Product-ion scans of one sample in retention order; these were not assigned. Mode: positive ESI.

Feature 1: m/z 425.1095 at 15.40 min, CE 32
{"mz_values": [80.9479,281.1365,365.1935,375.9099,423.2565,425.1060], "intensity_values": [6,11,45,4,4,100]}

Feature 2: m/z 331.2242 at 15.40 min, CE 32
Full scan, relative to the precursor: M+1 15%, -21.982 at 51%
{"mz_values": [62.8856,80.9479,98.9840,176.9916,213.9073,234.0700,269.9626,285.1754,331.2238], "intensity_values": [1,1,9,1,1,1,1,2,100]}

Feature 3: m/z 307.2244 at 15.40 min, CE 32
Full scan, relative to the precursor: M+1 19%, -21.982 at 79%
{"mz_values": [51.9399,80.9474,202.8703,204.8709,218.8676,220.8848,221.8792,222.8801,278.8462,307.2206], "intensity_values": [1,3,4,2,3,6,2,3,3,100]}

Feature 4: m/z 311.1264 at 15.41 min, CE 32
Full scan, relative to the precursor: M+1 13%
{"mz_values": [142.9388,225.0418,311.1260], "intensity_values": [70,2,100]}

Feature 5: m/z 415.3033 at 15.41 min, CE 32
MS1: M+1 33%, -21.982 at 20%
{"mz_values": [80.9478,91.0536,123.0245,197.9277,282.2793,415.3036], "intensity_values": [1,1,2,1,1,100]}

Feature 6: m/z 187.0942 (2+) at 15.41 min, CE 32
{"mz_values": [90.9030,109.1012,122.9295,123.9300,140.9401,154.9589,159.0127,173.0106,173.0484,187.0941], "intensity_values": [24,25,100,9,81,11,8,20,23,31]}

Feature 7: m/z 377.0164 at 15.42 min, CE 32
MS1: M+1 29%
{"mz_values": [80.9478,202.8752,278.9426,296.9555,302.7676,312.3702,337.4030,340.4042,349.4083,359.2231], "intensity_values": [28,34,54,37,36,26,31,44,100,29]}

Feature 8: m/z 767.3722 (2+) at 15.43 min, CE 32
{"mz_values": [439.9173,440.9180,584.9036,596.8998,598.8865,599.8926,612.8999,613.8923,757.8612,772.8605], "intensity_values": [64,19,17,20,100,33,51,23,18,17]}

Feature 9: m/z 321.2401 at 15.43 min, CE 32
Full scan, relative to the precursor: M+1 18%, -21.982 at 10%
{"mz_values": [321.2405], "intensity_values": [100]}

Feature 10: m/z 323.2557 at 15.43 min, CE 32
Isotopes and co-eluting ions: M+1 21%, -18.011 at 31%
{"mz_values": [72.9374,84.9374,190.8720,202.8746,206.8663,208.8843,218.8708,290.9192,308.9351,323.2560], "intensity_values": [2,2,4,1,2,7,3,2,5,100]}

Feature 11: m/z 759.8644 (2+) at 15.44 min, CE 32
{"mz_values": [405.8746,435.9214,439.9156,453.9287,596.8973,597.9034,598.8912,599.8918,757.8660,920.8309], "intensity_values": [10,10,25,10,18,8,100,29,19,10]}

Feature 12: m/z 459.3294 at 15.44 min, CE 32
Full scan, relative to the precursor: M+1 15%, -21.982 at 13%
{"mz_values": [51.0336,72.8831,80.9480,136.9314,154.9424,302.7716,459.3309], "intensity_values": [3,1,2,2,1,2,100]}

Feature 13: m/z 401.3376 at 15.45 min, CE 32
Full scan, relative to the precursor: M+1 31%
{"mz_values": [80.9479,161.0052,282.2799,311.2962,312.2986,323.1216,337.2086,341.1336,355.2157,393.2160], "intensity_values": [12,8,100,10,47,15,10,10,8,8]}

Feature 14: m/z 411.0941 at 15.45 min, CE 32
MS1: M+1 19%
{"mz_values": [57.0700,71.0852,80.9477,411.0912], "intensity_values": [9,7,12,100]}

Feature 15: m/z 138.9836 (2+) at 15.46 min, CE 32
{"mz_values": [70.1132,83.5233,87.5285,99.3016,103.2965,137.4576,217.6470,223.3481,240.4085,247.8162], "intensity_values": [99,91,91,92,92,100,93,87,93,94]}

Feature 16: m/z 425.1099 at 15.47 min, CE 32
{"mz_values": [74.0609,80.9475,281.1346,365.1924,425.1051], "intensity_values": [3,6,8,34,100]}

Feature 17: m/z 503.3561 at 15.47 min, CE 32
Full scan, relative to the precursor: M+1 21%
{"mz_values": [62.0611,80.9482,302.7749,355.0835,362.2772,503.3576], "intensity_values": [6,12,5,5,17,100]}

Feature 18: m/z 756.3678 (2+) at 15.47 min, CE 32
{"mz_values": [437.9167,439.9148,594.8954,596.8965,597.8969,598.8879,599.8888,914.8383,915.8463,916.8253], "intensity_values": [20,42,23,72,20,100,24,25,20,29]}

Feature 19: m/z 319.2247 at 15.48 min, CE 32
{"mz_values": [67.9351,84.9376,201.8640,202.8734,203.8786,218.8683,219.8735,220.8842,304.9385,319.2234], "intensity_values": [15,14,15,58,19,70,20,100,29,70]}

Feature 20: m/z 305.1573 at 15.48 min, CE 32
{"mz_values": [67.9349,201.8655,202.8735,203.8790,218.8684,219.8745,220.8838,234.9003,290.9633,305.1579], "intensity_values": [11,14,37,11,42,17,55,7,14,100]}

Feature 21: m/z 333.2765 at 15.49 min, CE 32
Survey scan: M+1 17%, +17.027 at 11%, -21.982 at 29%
{"mz_values": [80.9479,98.9841,202.8763,218.8682,220.8842,270.9659,287.1331,301.1458,305.1439,333.2778], "intensity_values": [2,2,3,9,5,2,6,2,4,100]}

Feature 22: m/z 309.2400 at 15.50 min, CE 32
{"mz_values": [72.9373,80.9482,99.0629,190.8744,206.8697,208.8840,224.8801,240.1006,262.8944,294.9578], "intensity_values": [33,28,27,42,29,100,21,25,25,37]}

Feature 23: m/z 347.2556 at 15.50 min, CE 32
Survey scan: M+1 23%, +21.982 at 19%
{"mz_values": [80.9476,233.0691,259.7713,298.9547,301.1461,315.1691,319.1585], "intensity_values": [45,80,31,56,100,40,63]}

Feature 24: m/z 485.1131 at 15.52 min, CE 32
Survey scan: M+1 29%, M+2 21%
{"mz_values": [53.8980,53.9039,57.0701,71.0855,80.9477,89.0598,121.0644,133.0856,285.2429,485.1131], "intensity_values": [3,1,2,2,1,2,1,2,2,100]}

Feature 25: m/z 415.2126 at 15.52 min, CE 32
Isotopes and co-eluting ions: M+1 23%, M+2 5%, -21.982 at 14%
{"mz_values": [247.0267,285.2425,415.2120], "intensity_values": [1,1,100]}

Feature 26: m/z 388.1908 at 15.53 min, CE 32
{"mz_values": [55.9347,72.9371,90.9479,128.9634,268.1661,285.1739,286.1771,304.1879,342.2041,369.3920], "intensity_values": [14,13,12,9,31,30,100,22,22,11]}

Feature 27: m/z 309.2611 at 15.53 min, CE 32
{"mz_values": [63.0417,72.9377,80.9476,81.0524,99.0630,208.8835,235.2237,291.2515,294.9600,309.2641], "intensity_values": [2,1,1,2,8,2,2,2,1,100]}

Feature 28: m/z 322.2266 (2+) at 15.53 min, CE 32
{"mz_values": [57.0702,112.0282,131.0018,149.0122,217.1273,223.0487,267.1633,285.1735,322.2275,359.2100], "intensity_values": [14,32,25,11,49,18,12,25,100,22]}

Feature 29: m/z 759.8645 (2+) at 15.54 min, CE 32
{"mz_values": [405.8749,435.9205,439.9157,453.9290,584.9000,596.8965,598.8912,599.8923,757.8648,920.8407], "intensity_values": [11,11,25,12,8,17,100,28,18,12]}

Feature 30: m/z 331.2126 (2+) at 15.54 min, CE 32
{"mz_values": [57.0704,71.0857,95.0862,98.9845,241.0270,267.1664,285.1738,303.1881,316.1769,377.1891], "intensity_values": [19,16,15,65,15,32,100,26,72,30]}

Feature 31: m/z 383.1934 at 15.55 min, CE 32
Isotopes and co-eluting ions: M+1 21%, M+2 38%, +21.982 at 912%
{"mz_values": [80.9478,81.0696,216.9698], "intensity_values": [100,9,6]}

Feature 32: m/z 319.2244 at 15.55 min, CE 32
{"mz_values": [67.9352,201.8645,202.8736,203.8797,218.8678,219.8737,220.8839,234.9012,304.9394,319.2226], "intensity_values": [15,17,71,20,70,20,100,15,28,84]}

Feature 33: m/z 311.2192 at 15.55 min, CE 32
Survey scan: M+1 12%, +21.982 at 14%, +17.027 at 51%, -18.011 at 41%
{"mz_values": [57.0700,69.0702,73.0469,80.9478,84.9594,95.0853,109.1015,142.9391,225.0434,302.8058], "intensity_values": [54,48,51,44,42,53,67,93,100,44]}

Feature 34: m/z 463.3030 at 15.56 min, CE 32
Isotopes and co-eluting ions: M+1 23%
{"mz_values": [80.9479,223.0598,262.9748,453.9064,463.2999], "intensity_values": [2,1,1,2,100]}

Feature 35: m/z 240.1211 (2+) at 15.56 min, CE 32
{"mz_values": [80.9479,99.0803,105.0336,144.1910,181.9179,207.9895,208.9876,211.9886,216.9481,226.0450], "intensity_values": [28,47,100,24,23,28,22,33,22,44]}

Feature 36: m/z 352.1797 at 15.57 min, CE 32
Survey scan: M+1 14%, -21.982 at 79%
{"mz_values": [203.8738,219.8683,221.8835,247.1078,261.1253,275.1422,305.9421,323.9561,337.1564,352.1791], "intensity_values": [4,4,4,3,6,3,5,8,100,81]}

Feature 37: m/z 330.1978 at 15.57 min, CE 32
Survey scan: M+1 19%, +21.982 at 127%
{"mz_values": [98.9846,119.0854,206.0052,237.1275,315.1744,315.2390,330.1990], "intensity_values": [5,3,4,30,100,2,6]}

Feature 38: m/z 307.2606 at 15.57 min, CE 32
{"mz_values": [80.9481,202.8755,204.8737,218.8686,220.8802,221.8788,222.8837,260.8443,278.8522,307.2584], "intensity_values": [10,13,10,13,20,11,15,9,14,100]}

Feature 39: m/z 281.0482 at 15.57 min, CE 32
{"mz_values": [57.0702,80.9479,95.0859,97.1004,109.1020,180.8898,208.8824,226.8927,238.8933,281.0494], "intensity_values": [63,59,100,78,74,71,61,77,60,86]}

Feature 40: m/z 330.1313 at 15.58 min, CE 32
{"mz_values": [98.9842,106.0865,119.0863,237.1277,315.1745], "intensity_values": [6,2,3,26,100]}

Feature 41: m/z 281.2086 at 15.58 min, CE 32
{"mz_values": [57.0705,80.9482,81.0703,95.0860,109.1016,180.8887,208.8844,225.8887,226.8924,263.2367], "intensity_values": [76,87,90,89,82,100,100,66,91,68]}

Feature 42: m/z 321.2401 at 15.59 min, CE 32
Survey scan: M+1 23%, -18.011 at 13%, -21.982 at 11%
{"mz_values": [80.9483,82.9454,149.0231,204.8740,206.8881,220.8711,222.8846,289.1809,306.9439,321.2440], "intensity_values": [4,3,12,4,3,4,6,2,6,100]}

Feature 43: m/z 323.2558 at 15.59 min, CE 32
{"mz_values": [72.9369,80.9481,84.9379,190.8710,206.8686,208.8831,218.8671,220.8846,224.8799,308.9360], "intensity_values": [31,17,22,41,24,100,36,17,18,77]}

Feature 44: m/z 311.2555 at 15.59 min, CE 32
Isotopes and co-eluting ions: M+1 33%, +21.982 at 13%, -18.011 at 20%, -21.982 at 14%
{"mz_values": [73.0467,80.9482,109.1015,142.9389,159.1256,202.8771,208.8805,225.0449,241.0356,296.9204], "intensity_values": [50,71,52,88,43,36,38,100,50,71]}

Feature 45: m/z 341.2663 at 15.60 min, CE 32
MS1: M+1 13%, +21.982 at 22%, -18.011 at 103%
{"mz_values": [57.0698,80.9478,95.0847,100.1120,141.9901,312.9304,341.2659], "intensity_values": [2,2,1,1,1,2,100]}

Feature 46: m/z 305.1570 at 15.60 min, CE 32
{"mz_values": [67.9350,201.8645,202.8734,203.8794,218.8686,219.8749,220.8838,234.8979,290.9627,305.1592], "intensity_values": [9,12,31,9,39,15,48,9,12,100]}

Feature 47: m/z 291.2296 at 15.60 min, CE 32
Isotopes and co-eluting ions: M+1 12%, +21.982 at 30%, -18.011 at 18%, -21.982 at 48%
{"mz_values": [72.9372,176.0804,202.8729,208.8835,218.8683,219.8716,220.8820,249.1848,259.1151,291.2277], "intensity_values": [14,18,11,22,43,20,23,24,19,100]}

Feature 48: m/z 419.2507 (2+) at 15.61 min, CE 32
{"mz_values": [71.0856,80.9480,85.1012,107.0492,121.0641,149.0598,302.8079,605.8907,815.5135,816.4998], "intensity_values": [5,4,5,100,4,21,3,3,20,7]}

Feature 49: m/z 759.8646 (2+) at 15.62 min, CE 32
{"mz_values": [405.8745,435.9198,439.9160,453.9295,596.8984,597.9011,598.8912,599.8919,757.8672,920.8400], "intensity_values": [12,11,24,11,18,9,100,28,16,12]}

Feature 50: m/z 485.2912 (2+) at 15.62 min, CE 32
{"mz_values": [80.9481,89.0600,277.0112,302.7917,313.9573,410.4409,485.2904,541.2181,947.5997,948.5871], "intensity_values": [1,1,1,2,3,1,100,1,9,4]}

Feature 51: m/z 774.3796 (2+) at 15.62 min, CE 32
{"mz_values": [439.9153,584.9119,596.8920,598.8914,599.8928,612.8965,757.8705,758.8536,916.8452,917.8287], "intensity_values": [61,23,14,100,31,17,38,17,26,14]}

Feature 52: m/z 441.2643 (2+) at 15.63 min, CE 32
{"mz_values": [80.9481,301.7744,315.1632,441.2696,581.9617,630.5995,662.7886,773.4328,859.5353,860.5316], "intensity_values": [3,1,1,100,1,1,1,1,10,3]}

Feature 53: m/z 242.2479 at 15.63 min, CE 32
{"mz_values": [80.9479,99.0812,182.9405,183.9118,200.9530,201.9240,209.9879,220.8849,227.9280,242.2473], "intensity_values": [10,11,35,49,10,11,8,12,9,100]}

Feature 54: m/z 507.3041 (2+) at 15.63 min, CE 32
{"mz_values": [71.9858,80.9475,82.6784,171.0607,201.3159,307.5605,716.6605,905.5236,991.6254,992.6161], "intensity_values": [10,29,11,11,14,14,11,16,100,29]}

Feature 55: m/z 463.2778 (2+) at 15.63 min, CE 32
{"mz_values": [80.9482,128.0145,188.8234,402.3951,431.2490,463.2835,510.1413,903.5682,904.5791], "intensity_values": [2,1,1,1,1,100,1,8,4]}

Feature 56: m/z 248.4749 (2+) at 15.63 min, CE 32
{"mz_values": [99.0801,156.8908,159.0664,170.9586,188.9695,189.0200,202.8951,202.9847,220.9068,227.4521], "intensity_values": [79,35,65,53,57,36,79,65,100,60]}

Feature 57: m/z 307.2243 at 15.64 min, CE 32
{"mz_values": [80.9485,202.8747,204.8729,218.8696,220.8835,221.8803,222.8837,278.8522,279.8477,307.2280], "intensity_values": [10,14,11,14,21,8,14,10,7,100]}

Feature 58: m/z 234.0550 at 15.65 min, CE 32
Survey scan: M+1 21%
{"mz_values": [80.9477,90.9482,102.9480,106.9632,128.9640,132.9566,142.9778,145.0495,174.0509,202.0473], "intensity_values": [13,11,11,12,9,8,9,100,11,27]}

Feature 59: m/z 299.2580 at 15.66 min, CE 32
{"mz_values": [57.0701,83.0854,95.0853,104.1070,112.9912,184.0719,200.8965,255.8562,270.8195,285.0204], "intensity_values": [60,57,60,85,76,100,55,54,75,100]}

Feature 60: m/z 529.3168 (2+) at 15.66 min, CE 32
{"mz_values": [73.8164,80.9485,89.0595,99.3312,104.1073,219.1754,235.1703,388.2972,529.3167,1035.6300], "intensity_values": [2,3,4,2,6,4,4,4,100,8]}

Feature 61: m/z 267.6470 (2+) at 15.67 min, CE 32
{"mz_values": [104.1068,112.9908,120.5192,129.5247,148.5323,157.5376,184.0735,258.6421,267.6468,313.2043], "intensity_values": [18,17,20,24,100,64,27,25,55,8]}

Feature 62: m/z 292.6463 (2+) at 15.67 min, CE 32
{"mz_values": [57.0702,71.0857,85.1011,95.0855,104.1073,240.1000,256.0161,276.1336,312.0247,314.0304], "intensity_values": [57,58,33,48,37,53,70,32,37,100]}

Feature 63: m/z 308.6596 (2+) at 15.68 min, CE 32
{"mz_values": [57.0702,71.0856,85.1011,95.0857,239.2372,240.0993,256.0250,276.6344,314.0296,332.0402], "intensity_values": [27,23,16,22,15,35,47,18,100,25]}

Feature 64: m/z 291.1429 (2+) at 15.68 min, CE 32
{"mz_values": [57.0702,71.0856,95.0855,104.1070,149.5490,156.0199,256.0032,275.6311,312.0293,330.0403], "intensity_values": [41,35,31,35,51,26,100,60,63,46]}

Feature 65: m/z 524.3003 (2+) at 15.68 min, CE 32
{"mz_values": [86.0965,104.1071,184.0737,282.0064,478.3288,479.3338,496.3593,524.2990,552.2607,553.2586], "intensity_values": [26,87,100,16,37,13,29,21,31,9]}

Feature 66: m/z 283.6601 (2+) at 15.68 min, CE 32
{"mz_values": [104.1070,112.9910,129.5247,148.5322,157.5377,184.0733,258.6417,267.6469,268.1480,276.6528], "intensity_values": [15,11,18,66,47,19,17,100,21,10]}

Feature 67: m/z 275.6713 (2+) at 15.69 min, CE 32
{"mz_values": [57.0702,71.0855,85.1010,95.0854,104.1066,149.5500,220.8825,256.0036,312.0315,330.0416], "intensity_values": [41,50,30,28,40,65,28,100,44,34]}

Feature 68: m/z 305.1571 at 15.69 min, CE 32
{"mz_values": [67.9351,201.8653,202.8737,203.8795,218.8687,219.8758,220.8840,234.8979,290.9626,305.1584], "intensity_values": [12,12,30,9,41,13,50,7,13,100]}

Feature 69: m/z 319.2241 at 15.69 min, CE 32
{"mz_values": [84.9379,201.8640,202.8735,203.8797,218.8682,219.8731,220.8839,221.8824,304.9413,319.2255], "intensity_values": [14,15,62,14,65,17,100,13,26,46]}

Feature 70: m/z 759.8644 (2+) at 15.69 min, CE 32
{"mz_values": [405.8734,435.9213,439.9163,453.9295,596.8972,597.9028,598.8913,599.8920,757.8651,920.8388], "intensity_values": [11,10,22,10,18,9,100,30,19,11]}

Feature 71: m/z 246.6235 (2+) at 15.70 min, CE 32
{"mz_values": [157.0865,183.9135,189.0167,201.0158,203.0318,215.0330,215.0908,219.0275,233.0430,449.2000], "intensity_values": [37,58,30,45,29,25,23,84,100,54]}

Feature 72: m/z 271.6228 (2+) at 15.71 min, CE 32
{"mz_values": [57.0702,71.0855,95.0855,185.9468,213.9411,215.9569,216.9542,228.9397,239.9580,269.9739], "intensity_values": [10,10,10,16,66,100,10,10,13,12]}

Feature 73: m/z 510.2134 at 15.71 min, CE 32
{"mz_values": [184.0744,185.9458,213.9410,215.9569,228.9408,241.9721,253.9726,269.9674,271.9831,510.2062], "intensity_values": [6,6,30,47,9,4,4,11,100,17]}

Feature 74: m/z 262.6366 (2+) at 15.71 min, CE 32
{"mz_values": [72.9372,136.9305,154.9409,173.0809,192.9579,208.8842,210.9666,431.1874,449.1967,450.1994], "intensity_values": [11,27,20,8,15,13,20,18,100,19]}

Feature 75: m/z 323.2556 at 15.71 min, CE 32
{"mz_values": [72.9375,84.9379,190.8729,206.8678,208.8837,218.8667,220.8847,290.9270,308.9342,323.2598], "intensity_values": [33,24,43,26,100,38,23,20,70,75]}

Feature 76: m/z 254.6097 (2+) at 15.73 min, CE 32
{"mz_values": [80.9480,84.9599,173.1339,195.0011,208.9804,213.0108,222.9935,226.9867,241.0017,241.0408], "intensity_values": [100,96,29,36,52,60,80,31,44,55]}

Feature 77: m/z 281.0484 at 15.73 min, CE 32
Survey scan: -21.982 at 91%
{"mz_values": [69.0701,81.0705,82.9454,95.0859,109.1012,165.0925,180.8900,208.8845,226.8943,238.8963], "intensity_values": [56,56,55,67,59,82,100,81,59,68]}

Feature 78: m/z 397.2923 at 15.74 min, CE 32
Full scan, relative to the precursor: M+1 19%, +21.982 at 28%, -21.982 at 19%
{"mz_values": [80.9480,160.9740,162.9906,178.9871,181.0018,317.1681,397.2958], "intensity_values": [8,5,8,3,5,3,100]}

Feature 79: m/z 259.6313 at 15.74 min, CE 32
{"mz_values": [168.9254,175.1125,185.0296,185.9264,203.9381,212.9461,213.9607,215.0399,219.8750,245.0506], "intensity_values": [26,16,33,21,32,21,36,100,21,93]}

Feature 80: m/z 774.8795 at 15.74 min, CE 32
{"mz_values": [205.8692,291.8076,292.8094,302.7919,307.8045,405.8758,439.9177,453.9319,584.9006,598.8914], "intensity_values": [26,27,30,45,30,39,100,37,35,59]}

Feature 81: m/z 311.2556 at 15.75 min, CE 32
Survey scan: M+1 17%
{"mz_values": [73.0471,80.9481,107.0532,159.1244,218.8679,225.0449,241.0418,284.8757,295.7588,311.2529], "intensity_values": [1,2,1,1,1,2,1,1,1,100]}

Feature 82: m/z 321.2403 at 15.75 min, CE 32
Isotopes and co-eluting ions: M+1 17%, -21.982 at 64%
{"mz_values": [80.9482,163.0055,204.8737,206.8890,220.8714,221.8795,222.8838,289.1785,306.9419,321.2439], "intensity_values": [2,2,5,5,3,2,6,4,7,100]}

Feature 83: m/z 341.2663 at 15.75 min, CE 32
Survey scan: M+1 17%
{"mz_values": [107.0699,341.2664], "intensity_values": [1,100]}

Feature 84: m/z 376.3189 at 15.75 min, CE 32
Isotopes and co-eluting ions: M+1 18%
{"mz_values": [80.9478,94.0727,94.0863,296.9616,348.4085,376.3190], "intensity_values": [1,1,1,1,1,100]}

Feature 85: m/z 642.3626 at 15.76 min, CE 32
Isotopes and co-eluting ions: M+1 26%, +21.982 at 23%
{"mz_values": [66.9126,78.0960,80.9481,152.0704,170.0823,188.0914,339.2870], "intensity_values": [13,14,34,16,25,100,65]}

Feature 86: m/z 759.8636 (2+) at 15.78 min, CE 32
{"mz_values": [405.8741,435.9205,439.9158,453.9297,596.8963,598.8914,599.8921,600.8918,757.8654,920.8419], "intensity_values": [11,10,24,12,8,100,33,12,19,11]}

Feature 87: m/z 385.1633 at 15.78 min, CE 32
{"mz_values": [80.9477,142.9390,305.2086,385.1632], "intensity_values": [3,12,2,100]}

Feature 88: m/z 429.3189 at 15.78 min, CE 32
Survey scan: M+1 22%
{"mz_values": [80.9480,160.9749,162.9906,169.1216,181.0007,301.1415,317.1404,429.3248], "intensity_values": [1,1,1,1,1,2,2,100]}

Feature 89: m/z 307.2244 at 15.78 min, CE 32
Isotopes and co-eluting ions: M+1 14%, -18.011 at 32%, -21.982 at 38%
{"mz_values": [80.9477,202.8732,204.8739,218.8688,220.8839,221.8819,222.8837,242.9042,260.8392,278.8519], "intensity_values": [37,64,31,59,100,25,51,26,23,52]}

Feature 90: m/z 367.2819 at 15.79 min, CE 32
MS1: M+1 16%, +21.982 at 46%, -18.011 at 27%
{"mz_values": [80.9476,82.9446,182.8625,220.8733,267.8680,338.9348,367.2852], "intensity_values": [4,2,2,2,2,3,100]}

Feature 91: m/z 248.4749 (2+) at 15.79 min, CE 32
{"mz_values": [80.9483,99.0810,159.0654,170.9580,188.9701,202.8965,202.9850,216.0189,220.9063,227.4524], "intensity_values": [61,83,100,48,59,68,70,45,95,68]}

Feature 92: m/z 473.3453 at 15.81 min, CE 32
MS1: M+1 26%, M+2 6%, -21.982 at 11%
{"mz_values": [52.5904,52.5968,80.9482,473.3459], "intensity_values": [3,1,1,100]}

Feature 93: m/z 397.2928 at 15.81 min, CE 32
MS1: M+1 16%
{"mz_values": [60.0449,80.9479,81.0701,95.0857,180.9991,220.1520,312.2131,366.4052,367.4117,397.2929], "intensity_values": [8,13,6,6,5,4,4,6,5,100]}

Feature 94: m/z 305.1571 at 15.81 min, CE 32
{"mz_values": [67.9348,201.8658,202.8737,203.8804,218.8684,219.8740,220.8840,242.9042,290.9627,305.1595], "intensity_values": [11,12,27,10,37,14,48,7,12,100]}

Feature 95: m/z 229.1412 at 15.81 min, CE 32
{"mz_values": [136.9545,152.9304,182.9412,185.0299,196.9570,197.0432,200.9518,214.9678,215.0391,218.8677], "intensity_values": [80,44,100,39,71,32,62,77,60,51]}

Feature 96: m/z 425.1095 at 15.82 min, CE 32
{"mz_values": [80.0297,80.9485,123.8867,281.1353,365.1917,397.2211,425.1061], "intensity_values": [6,10,6,15,41,6,100]}

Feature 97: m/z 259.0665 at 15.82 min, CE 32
{"mz_values": [80.9481,82.9446,167.0192,185.0296,197.0301,212.9444,215.0402,218.8693,227.0484,245.0502], "intensity_values": [14,12,11,25,15,21,96,14,13,100]}

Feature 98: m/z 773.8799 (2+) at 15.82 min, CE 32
{"mz_values": [439.9157,584.9130,596.8964,598.8904,599.8954,612.8946,757.8644,758.8706,916.8444,917.8387], "intensity_values": [47,24,19,100,32,23,37,18,28,18]}

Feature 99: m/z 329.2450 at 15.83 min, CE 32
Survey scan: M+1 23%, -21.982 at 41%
{"mz_values": [80.9478,82.9448,98.9843,144.9952,174.9925,176.9896,208.8827,252.9930,294.9547,329.2456], "intensity_values": [2,1,15,1,3,2,1,1,1,100]}

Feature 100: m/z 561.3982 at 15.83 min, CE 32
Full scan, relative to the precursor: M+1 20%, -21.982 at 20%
{"mz_values": [80.9477,82.9449,561.3981], "intensity_values": [3,2,100]}

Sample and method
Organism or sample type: Homo sapiens
Acquired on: Thermo Q Exactive HF-X Orbitrap
Preparation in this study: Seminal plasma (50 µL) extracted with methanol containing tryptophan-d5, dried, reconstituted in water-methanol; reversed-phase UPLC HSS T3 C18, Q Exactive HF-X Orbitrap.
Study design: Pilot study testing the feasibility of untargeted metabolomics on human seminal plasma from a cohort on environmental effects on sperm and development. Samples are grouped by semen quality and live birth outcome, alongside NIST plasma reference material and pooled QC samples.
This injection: birth outcome: Not-live birth; clinical group: low semen quality; material: seminal plasma
Data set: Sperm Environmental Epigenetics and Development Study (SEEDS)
